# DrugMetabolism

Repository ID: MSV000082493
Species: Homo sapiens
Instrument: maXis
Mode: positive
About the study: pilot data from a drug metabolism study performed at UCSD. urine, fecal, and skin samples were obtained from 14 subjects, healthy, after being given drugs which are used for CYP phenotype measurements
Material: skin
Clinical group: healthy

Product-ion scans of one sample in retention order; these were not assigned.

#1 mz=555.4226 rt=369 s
555.424 100
553.637 2
553.427 2
553.278 2
552.639 10
551.628 5
474.362 1
473.376 3
472.367 6
471.385 1
383.325 1
281.264 1
280.261 2
250.257 3

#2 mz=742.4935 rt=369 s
742.495 100
740.577 19
740.012 9
739.572 19
573.311 10
496.329 9
389.256 12
255.230 15
244.167 14
227.199 18
215.142 18
214.136 11
159.137 10
117.087 12

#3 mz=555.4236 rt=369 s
555.425 100
553.642 2
553.450 3
553.405 6
553.356 3
552.633 11
473.367 2
472.370 11
471.379 2
410.781 1
387.230 2
280.264 2
278.220 3
227.200 2

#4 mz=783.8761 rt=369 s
783.871 100
782.215 6
781.888 5
583.383 4
467.309 7
409.269 6
365.135 9
233.173 6
177.115 5
175.132 11
166.127 7
157.116 6
117.087 12
115.074 5

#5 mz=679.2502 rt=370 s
677.580 7
677.495 32
668.565 4
666.629 4
561.354 4
371.244 4
367.158 6
366.141 27
365.136 100
339.116 4
338.111 8
337.105 44
261.104 6
243.092 5

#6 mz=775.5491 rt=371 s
525.349 63
496.330 55
467.811 56
447.296 60
438.290 60
305.872 76
273.187 79
267.176 72
244.165 100
233.174 93
215.142 69
186.122 79
117.089 88
99.077 57

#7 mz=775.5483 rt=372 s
679.460 32
505.335 29
496.331 38
447.295 37
389.250 37
273.186 54
244.165 53
233.175 30
215.145 55
206.139 31
186.124 100
175.133 56
117.088 64
99.076 45

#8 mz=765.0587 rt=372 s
367.271 17
291.219 29
233.175 71
215.153 13
195.148 17
175.132 86
166.127 21
157.120 13
137.103 40
117.088 100
115.072 33
108.083 58
99.076 19
87.041 16

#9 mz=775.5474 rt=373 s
621.418 46
563.378 51
447.295 41
305.871 42
302.209 57
273.188 89
244.166 91
233.177 43
215.145 94
186.123 71
175.132 76
117.087 100
115.072 53
99.076 52

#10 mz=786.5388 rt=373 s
786.537 100
784.872 8
784.540 21
784.207 37
784.047 2
783.873 47
783.603 3
783.538 38
389.261 3
365.132 3
215.144 3
186.121 3
175.132 3
117.087 3

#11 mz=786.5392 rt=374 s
786.538 100
784.872 6
784.544 18
784.205 40
784.069 5
783.871 51
783.537 32
621.418 2
365.134 3
233.174 3
186.124 2
175.133 2
166.125 2
117.088 3

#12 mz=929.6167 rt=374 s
929.617 100
927.681 2
927.499 2
925.672 3
852.580 2
851.559 2
528.191 2
372.803 2
365.128 2
268.144 2
249.149 2
227.202 7
171.135 2
133.082 2

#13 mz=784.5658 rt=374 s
783.058 44
782.526 39
782.216 38
781.614 56
737.498 48
563.379 40
389.247 33
366.143 35
365.139 74
233.176 69
186.119 41
175.132 100
117.087 76
99.076 34

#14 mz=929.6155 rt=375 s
929.614 100
927.705 3
927.628 2
926.645 1
925.660 5
886.145 2
884.676 2
796.526 2
675.963 1
598.838 1
234.177 1
203.107 1
198.935 2
171.138 3

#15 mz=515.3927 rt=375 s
515.391 100
513.400 7
513.332 7
513.212 6
482.272 6
437.385 7
389.251 6
383.258 9
311.118 6
233.120 15
185.158 6
155.153 6
115.081 10
87.038 6

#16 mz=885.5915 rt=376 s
885.589 100
882.587 2
881.662 4
881.596 2
881.309 1
846.680 2
728.484 2
669.083 2
330.210 1
227.197 3
171.142 2
159.135 1
145.100 2
113.132 2

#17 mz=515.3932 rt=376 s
515.391 100
512.448 10
429.274 8
417.127 8
347.207 13
347.179 17
249.065 8
235.130 13
233.114 20
214.143 10
175.135 15
135.122 9
129.087 8
110.069 9

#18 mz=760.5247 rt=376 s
291.219 30
233.175 77
204.154 25
195.147 30
175.133 78
166.127 33
157.122 17
137.105 29
117.088 100
115.072 33
108.082 32
101.092 18
99.078 14
87.040 26

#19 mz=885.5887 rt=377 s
885.595 100
883.662 3
881.609 5
810.434 3
542.417 3
433.294 4
377.256 3
373.172 3
311.299 4
285.049 3
271.242 3
255.160 3
233.175 3
171.139 5

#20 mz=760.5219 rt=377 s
349.256 14
291.215 25
233.175 57
175.131 89
166.125 20
159.134 20
157.121 27
137.106 15
117.088 100
115.072 32
108.082 44
101.091 18
99.076 16
87.041 17

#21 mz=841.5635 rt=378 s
841.562 100
839.586 4
838.070 3
837.566 3
784.533 3
784.206 4
783.874 6
783.540 5
493.356 3
467.313 4
327.258 3
228.202 4
171.134 3
117.088 4

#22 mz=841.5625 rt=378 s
841.560 100
839.611 6
839.327 5
838.604 5
837.566 9
784.556 5
784.205 16
783.873 9
783.535 17
585.918 5
411.364 5
235.168 5
186.126 7
117.087 7

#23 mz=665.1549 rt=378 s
663.501 37
663.454 45
662.359 100
661.354 56
493.352 28
233.175 65
175.132 91
166.128 38
117.088 46
115.072 24
108.083 55
101.090 24
99.076 34
87.040 25

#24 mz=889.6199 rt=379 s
889.625 100
887.639 6
887.599 7
886.668 5
886.614 4
886.576 4
885.693 5
885.602 11
525.820 3
255.237 5
228.201 4
227.202 5
186.118 3
95.086 3

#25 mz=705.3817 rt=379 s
705.386 94
703.512 11
702.567 7
585.426 10
425.263 7
419.241 7
403.757 6
387.097 9
366.142 9
365.137 100
330.869 8
223.072 8
181.191 6
166.124 12

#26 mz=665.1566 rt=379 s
663.542 16
663.463 54
663.361 21
662.361 100
661.351 83
607.388 17
495.268 21
233.178 18
175.132 37
137.106 21
117.089 58
108.081 18
99.076 37
87.040 18

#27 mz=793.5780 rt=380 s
621.431 28
367.266 31
291.216 41
262.197 88
233.174 81
204.154 40
175.133 100
157.119 44
137.104 40
117.088 86
115.075 27
108.083 49
101.095 35
99.076 33

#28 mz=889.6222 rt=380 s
889.624 100
888.070 8
887.680 19
887.592 15
886.600 15
886.096 5
885.645 9
885.591 14
869.664 4
384.194 5
380.220 4
365.141 5
355.070 5
207.103 4

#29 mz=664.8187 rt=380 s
662.361 53
661.361 100
607.391 22
581.462 15
551.334 16
349.255 16
291.218 15
233.175 29
175.131 34
157.121 17
137.104 35
117.088 80
108.082 34
99.077 26

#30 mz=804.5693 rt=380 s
804.580 95
801.566 53
795.543 53
621.421 47
563.368 44
505.338 46
331.225 44
273.189 81
244.165 48
233.174 44
186.120 52
175.130 83
157.104 59
117.089 100

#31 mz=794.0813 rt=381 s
349.260 38
320.231 42
291.218 48
262.194 67
253.194 28
233.175 100
175.134 95
166.127 42
157.120 62
145.121 34
137.105 81
117.087 68
115.069 31
99.077 31

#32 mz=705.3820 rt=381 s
705.384 100
703.521 8
703.017 3
702.562 3
687.525 3
625.488 6
585.429 4
435.318 3
427.359 3
366.146 16
365.138 53
255.225 3
118.096 3
117.088 5

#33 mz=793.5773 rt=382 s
291.218 44
262.194 25
233.174 100
231.161 24
215.149 19
204.154 57
195.148 30
175.130 71
166.127 29
137.104 21
117.088 71
108.083 75
99.076 27
87.040 20

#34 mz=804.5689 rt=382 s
802.572 67
801.566 99
505.336 41
389.250 42
302.207 47
273.189 48
244.164 57
233.174 59
215.144 100
186.124 69
175.133 65
157.103 43
117.088 66
99.077 45

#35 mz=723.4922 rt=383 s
685.431 23
665.457 8
664.457 45
663.453 100
647.467 11
608.395 22
607.391 36
552.332 10
551.330 35
496.272 6
495.265 22
439.201 14
383.143 7
175.131 6

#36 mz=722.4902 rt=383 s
686.435 4
685.436 15
665.457 8
664.457 50
663.455 100
647.466 8
608.397 16
607.394 42
552.334 12
551.330 24
496.269 8
495.266 26
439.202 10
175.129 5

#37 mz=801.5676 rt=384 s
801.567 100
679.459 20
563.373 17
505.335 22
447.296 21
389.253 21
302.205 20
273.186 18
244.165 46
233.175 17
215.143 26
186.124 33
175.128 24
157.101 17

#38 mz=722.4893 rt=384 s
686.435 5
685.435 15
665.461 15
664.457 52
663.454 100
608.397 18
607.390 40
552.332 12
551.329 31
496.268 5
495.266 21
439.205 6
175.131 4
117.087 5

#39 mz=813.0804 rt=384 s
813.085 100
805.083 30
736.511 31
735.518 30
563.379 58
505.353 32
505.322 28
467.313 30
244.163 47
233.176 70
215.142 27
187.128 28
186.120 73
175.129 35

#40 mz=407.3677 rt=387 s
407.371 100
405.171 17
366.324 9
346.995 8
283.249 7
255.213 8
217.195 8
203.180 39
201.157 8
161.136 13
123.131 7
121.093 7
107.079 11
105.070 7

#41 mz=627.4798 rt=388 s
627.480 100
625.934 5
625.472 5
625.405 4
625.032 16
624.032 84
560.012 4
542.013 5
457.976 5
272.191 4
201.135 4
185.133 4
179.107 4
173.148 6

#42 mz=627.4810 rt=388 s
627.482 100
625.922 9
625.426 16
625.036 12
624.440 6
624.034 58
542.010 5
311.962 4
310.210 4
289.194 4
185.134 5
173.151 7
123.076 6
117.089 5

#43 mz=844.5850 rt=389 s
844.578 100
842.550 10
842.246 11
841.582 16
840.572 10
816.048 8
610.406 8
499.335 8
337.106 8
302.210 10
227.197 14
166.127 8
157.127 8
117.091 14

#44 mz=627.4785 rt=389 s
627.478 100
625.911 4
625.487 5
625.433 5
625.316 8
625.039 17
624.033 80
542.004 5
415.976 4
403.335 3
311.153 4
227.931 3
185.135 3
133.081 3

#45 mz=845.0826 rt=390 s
845.080 100
843.581 27
843.101 4
842.598 18
842.260 5
842.092 7
841.911 9
841.621 7
841.577 9
841.465 4
331.227 4
307.264 4
273.185 4
233.174 5

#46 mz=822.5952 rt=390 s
292.220 25
291.215 39
262.197 65
233.175 95
204.155 61
195.147 39
175.134 93
157.123 45
137.106 29
117.088 100
115.072 61
108.084 44
101.090 40
99.076 41

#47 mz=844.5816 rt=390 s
844.578 100
842.601 13
842.243 6
842.092 9
841.912 7
841.663 7
841.581 11
737.502 3
325.210 4
273.178 7
215.141 5
175.131 5
157.102 4
117.090 5

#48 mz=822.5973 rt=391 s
291.219 38
262.197 17
233.175 100
204.154 21
175.131 84
166.128 31
159.137 20
157.119 31
137.105 17
117.088 96
115.071 35
108.083 66
101.092 25
99.077 20

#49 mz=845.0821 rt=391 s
845.081 100
843.578 36
843.103 7
842.690 2
842.585 9
842.115 5
841.904 4
841.573 5
737.535 3
505.334 3
447.314 3
291.218 3
273.187 3
233.170 3

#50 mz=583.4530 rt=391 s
583.459 100
581.891 4
581.291 3
580.894 3
558.008 8
508.449 3
411.366 3
311.296 3
293.705 3
251.196 3
175.134 3
166.125 3
130.060 3
117.087 4

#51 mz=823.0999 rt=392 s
349.262 24
291.213 31
262.196 36
233.174 88
204.153 41
175.131 100
166.127 29
157.121 23
137.104 36
117.088 90
115.073 25
108.083 42
101.094 30
99.077 37

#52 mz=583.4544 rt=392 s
583.454 100
581.911 4
581.534 3
581.463 6
581.416 6
580.506 3
559.041 3
558.018 14
378.274 4
374.144 3
282.280 3
281.255 3
253.127 3
239.018 3

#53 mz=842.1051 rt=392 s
842.109 100
839.637 25
795.543 25
784.229 17
679.461 29
563.368 25
476.336 16
447.293 33
175.135 22
157.121 21
117.087 33
115.072 32
97.060 17
87.040 34

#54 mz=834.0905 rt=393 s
830.054 54
737.504 44
679.462 52
621.419 43
505.335 47
331.227 50
302.208 76
273.189 99
244.166 85
233.173 65
215.146 65
186.122 100
175.132 57
117.088 57

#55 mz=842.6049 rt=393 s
842.597 100
841.098 29
839.660 37
783.865 35
737.499 52
621.419 40
506.341 38
389.268 38
331.231 41
291.217 40
244.167 37
233.177 42
185.120 31
175.131 38

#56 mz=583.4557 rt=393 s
583.456 100
580.547 9
566.524 8
563.492 9
558.021 6
307.266 7
277.034 6
201.136 7
193.770 7
155.076 7
149.131 6
133.084 7
113.046 6
101.058 6

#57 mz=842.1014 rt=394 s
842.102 100
840.593 17
839.664 27
447.297 19
331.226 16
244.162 37
233.173 21
186.123 18
185.111 16
175.130 26
117.088 29
115.073 21
99.074 26
87.039 18

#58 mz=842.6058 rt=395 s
842.609 100
840.653 56
839.664 74
833.604 44
737.504 45
679.456 83
447.291 65
389.250 41
291.217 51
273.193 55
186.124 43
175.129 56
157.118 44
117.087 68

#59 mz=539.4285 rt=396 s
539.433 100
537.544 8
537.450 6
537.258 3
417.076 4
365.169 3
361.203 4
299.330 3
299.296 7
282.280 12
281.289 8
193.087 4
175.117 3
141.095 4

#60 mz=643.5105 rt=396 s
643.512 100
641.574 3
641.522 4
641.484 12
640.507 3
601.471 4
520.026 3
407.317 3
395.368 3
337.100 3
326.207 4
309.285 3
175.137 4
81.025 3
